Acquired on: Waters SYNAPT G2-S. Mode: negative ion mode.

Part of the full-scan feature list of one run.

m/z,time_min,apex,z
369.300,12.69,2.4e3,1
341.003,12.74,1.1e4,-
283.264,12.76,7.8e4,1
383.188,12.76,2.3e4,1
351.251,12.76,9.8e3,1
337.028,12.76,3.2e3,1
564.341,12.89,2.1e3,-
383.316,12.98,2.3e3,-
135.971,13.34,1.1e4,-
248.973,13.34,2.2e3,-
130.993,13.36,2.6e3,-
254.967,13.36,2.0e3,-
168.989,13.39,2.5e5,1
141.924,13.39,1.5e5,1
196.984,13.39,3.6e4,-
312.904,13.39,2.2e4,1
251.132,13.39,1.9e4,-
391.000,13.39,8.8e3,-
263.132,13.39,6.8e3,-
97.934,13.39,6.3e3,-
139.930,13.39,5.5e3,-
262.907,13.39,5.2e3,-
287.032,13.39,3.9e3,-
277.147,13.39,3.1e3,-
216.854,13.41,3.8e5,-
265.147,13.41,1.4e5,1
199.851,13.41,1.3e5,-
234.820,13.41,9.2e4,-
134.895,13.41,8.6e4,-
217.854,13.41,7.3e4,-
293.179,13.41,6.7e4,1
200.857,13.41,6.0e4,1
421.225,13.41,3.9e4,1
338.760,13.41,3.4e4,1
279.163,13.41,3.4e4,1
136.892,13.41,2.9e4,-
214.859,13.41,2.8e4,-
299.776,13.41,2.7e4,-
218.853,13.41,2.4e4,-
197.857,13.41,1.2e4,-
309.174,13.41,1.2e4,-
307.194,13.41,1.1e4,1
135.895,13.41,7.9e3,-
337.205,13.41,7.7e3,-
393.103,13.41,7.3e3,-
353.200,13.41,6.8e3,-
222.840,13.41,5.2e3,-
323.189,13.41,3.9e3,-
238.835,13.41,3.4e3,-
397.226,13.41,3.4e3,-
381.230,13.41,3.3e3,1
132.900,13.41,3.3e3,-
351.220,13.41,2.7e3,-
137.892,13.41,2.5e3,-
291.164,13.41,2.5e3,-
378.752,13.41,2.5e3,-
116.929,13.42,1.9e5,-
99.926,13.42,2.1e4,-
117.929,13.42,1.8e4,1
208.825,13.42,1.1e4,-
321.210,13.42,9.9e3,1
210.821,13.42,8.1e3,-
114.934,13.42,6.0e3,-
275.168,13.42,5.5e3,1
118.927,13.42,5.0e3,-
311.168,13.42,4.8e3,1
100.934,13.42,4.7e3,-
306.751,13.42,4.5e3,-
274.788,13.42,4.5e3,-
325.183,13.42,3.6e3,-
297.153,13.42,2.8e3,-
100.926,13.42,2.4e3,-
219.846,13.44,2.3e4,-
256.846,13.44,1.4e4,1
200.851,13.44,5.5e3,-
155.866,13.44,4.1e3,-
174.864,13.44,3.9e3,-
284.801,13.44,3.7e3,-
283.781,13.44,3.5e3,-
184.877,13.44,3.3e3,-
272.789,13.44,2.8e3,-
343.993,13.44,2.6e3,1
294.830,13.46,5.0e3,1
250.840,13.46,3.0e3,-
177.903,13.46,2.1e3,1
194.906,13.48,7.4e3,-
150.916,13.48,3.1e3,-
280.621,13.51,1.6e4,2
584.230,13.53,4.0e3,1
206.898,13.54,3.2e3,1
240.911,13.57,2.0e3,-
287.611,13.59,1.3e4,2
274.885,13.59,5.9e3,1
246.074,13.59,4.6e3,2
578.244,13.59,2.8e3,1
598.210,13.59,2.4e3,1
288.619,13.61,4.1e4,2
600.225,13.61,1.1e4,1
289.618,13.61,5.6e3,2
224.062,13.61,3.5e3,2
498.287,13.61,3.0e3,-
245.067,13.61,2.8e3,2
296.616,13.61,2.4e3,2
279.614,13.62,2.2e4,2
342.872,13.62,4.2e3,1
238.077,13.62,4.1e3,2
313.607,13.62,3.3e3,2
668.212,13.62,2.2e3,1
582.215,13.62,2.1e3,-
410.859,13.64,3.2e3,1
478.845,13.64,2.7e3,-
326.902,13.66,5.3e3,-
546.832,13.66,2.2e3,-
682.807,13.66,2.2e3,-
750.794,13.66,2.1e3,1
818.780,13.66,2.0e3,-
248.960,13.68,9.4e4,1
316.947,13.68,8.8e4,1
384.934,13.68,6.6e4,1
112.986,13.68,6.4e4,1
452.921,13.68,6.1e4,1
520.908,13.68,5.5e4,1
588.894,13.68,5.2e4,1
656.881,13.68,2.8e4,1
180.973,13.68,2.8e4,1
724.868,13.68,1.8e4,1
792.855,13.68,1.5e4,1
860.841,13.68,1.1e4,1
928.828,13.68,7.6e3,1
672.855,13.68,7.4e3,1
996.815,13.68,5.3e3,-
1064.801,13.68,4.0e3,-
1132.788,13.68,3.3e3,-
894.834,13.68,2.8e3,-
826.848,13.68,2.7e3,-
902.822,13.68,2.4e3,-
868.826,13.68,2.3e3,-
962.821,13.68,2.2e3,-
1004.800,13.68,2.0e3,-
718.851,13.68,2.0e3,-
604.868,13.69,1.1e4,1
536.881,13.69,9.2e3,-
740.842,13.69,7.9e3,1
808.828,13.69,6.7e3,1
876.815,13.69,5.4e3,1
514.891,13.69,4.8e3,-
944.800,13.69,4.4e3,-
582.877,13.69,4.2e3,1
1012.787,13.69,3.8e3,-
258.915,13.69,3.3e3,-
650.864,13.69,3.1e3,-
1080.775,13.69,2.7e3,1
936.814,13.69,2.5e3,1
834.835,13.69,2.4e3,-
1148.761,13.69,2.2e3,1
530.864,13.69,2.0e3,-
378.917,13.71,7.0e3,1
468.895,13.71,6.7e3,1
394.889,13.71,5.8e3,1
446.904,13.71,4.8e3,1
400.908,13.71,4.2e3,-
328.903,13.71,3.5e3,-
332.921,13.71,2.5e3,-
598.851,13.71,2.4e3,1
666.836,13.71,2.4e3,-
462.876,13.71,2.1e3,-
620.842,13.71,2.0e3,-
310.930,13.73,6.0e3,1
398.866,13.81,2.5e3,-
242.943,13.91,8.0e3,-
462.837,13.96,2.0e3,-
288.936,13.97,4.9e3,-
390.872,13.97,3.7e3,-
520.829,13.97,3.7e3,-
458.860,13.97,3.1e3,-
588.817,13.97,2.8e3,-
275.899,13.97,2.5e3,-
392.869,13.97,2.2e3,-
308.905,13.97,2.0e3,-
175.960,13.97,2.0e3,-
340.858,13.99,1.6e4,-
322.886,13.99,1.6e4,1
342.854,13.99,1.3e4,1
344.834,13.99,1.0e4,-
192.929,13.99,9.0e3,-
319.889,13.99,7.9e3,-
250.863,13.99,7.2e3,-
268.873,13.99,6.5e3,-
346.831,13.99,6.4e3,-
312.862,13.99,6.2e3,-
189.931,13.99,6.2e3,-
252.860,13.99,6.1e3,-
538.802,13.99,6.0e3,-
296.869,13.99,5.8e3,-
470.814,13.99,5.4e3,-
337.861,13.99,5.0e3,-
564.713,13.99,4.9e3,-
232.891,13.99,4.8e3,-
540.797,13.99,4.7e3,-
206.874,13.99,4.5e3,-
414.786,13.99,4.4e3,-
276.881,13.99,4.3e3,-
278.896,13.99,4.1e3,-
298.864,13.99,4.0e3,-
452.842,13.99,3.8e3,-
484.770,13.99,3.8e3,-
314.858,13.99,3.7e3,-
482.773,13.99,3.6e3,-
472.809,13.99,3.6e3,-
194.924,13.99,3.6e3,-
158.979,13.99,3.5e3,1
270.869,13.99,3.2e3,-
326.863,13.99,3.2e3,-
146.924,13.99,3.0e3,-
102.934,13.99,2.9e3,-
145.942,13.99,2.8e3,-
222.868,13.99,2.8e3,-
341.838,13.99,2.3e3,-
335.861,13.99,2.3e3,-
348.828,13.99,2.2e3,-
266.874,13.99,2.2e3,-
306.909,13.99,2.2e3,-
254.839,13.99,2.2e3,-
454.838,13.99,2.2e3,-
468.815,13.99,2.2e3,-
278.876,13.99,2.1e3,-
254.856,13.99,2.1e3,-
492.766,13.99,2.1e3,-
618.743,13.99,2.0e3,-
542.779,13.99,2.0e3,-
234.886,13.99,2.0e3,-
190.928,14.01,1.1e4,-
342.835,14.01,6.9e3,1
338.858,14.01,6.1e3,-
310.862,14.01,3.3e3,-
606.788,14.01,2.3e3,-
336.859,14.01,2.1e3,-
320.885,14.02,1.2e4,1
276.896,14.02,3.1e3,-
262.858,14.02,2.3e3,-
174.956,14.04,5.5e4,-
304.913,14.04,3.0e4,1
130.966,14.04,1.4e4,-
146.961,14.04,6.5e3,-
324.862,14.04,5.8e3,-
392.849,14.04,4.3e3,1
440.887,14.04,4.2e3,-
434.870,14.04,3.2e3,-
372.900,14.04,3.1e3,-
570.843,14.04,2.1e3,-
388.873,14.04,2.1e3,-
502.856,14.04,2.1e3,-
242.943,14.06,8.0e3,-
508.874,14.06,2.6e3,-
456.859,14.06,2.1e3,-
444.867,14.06,2.0e3,-
310.930,14.08,3.8e3,-
528.824,14.08,2.4e3,-
378.917,14.12,3.7e3,1
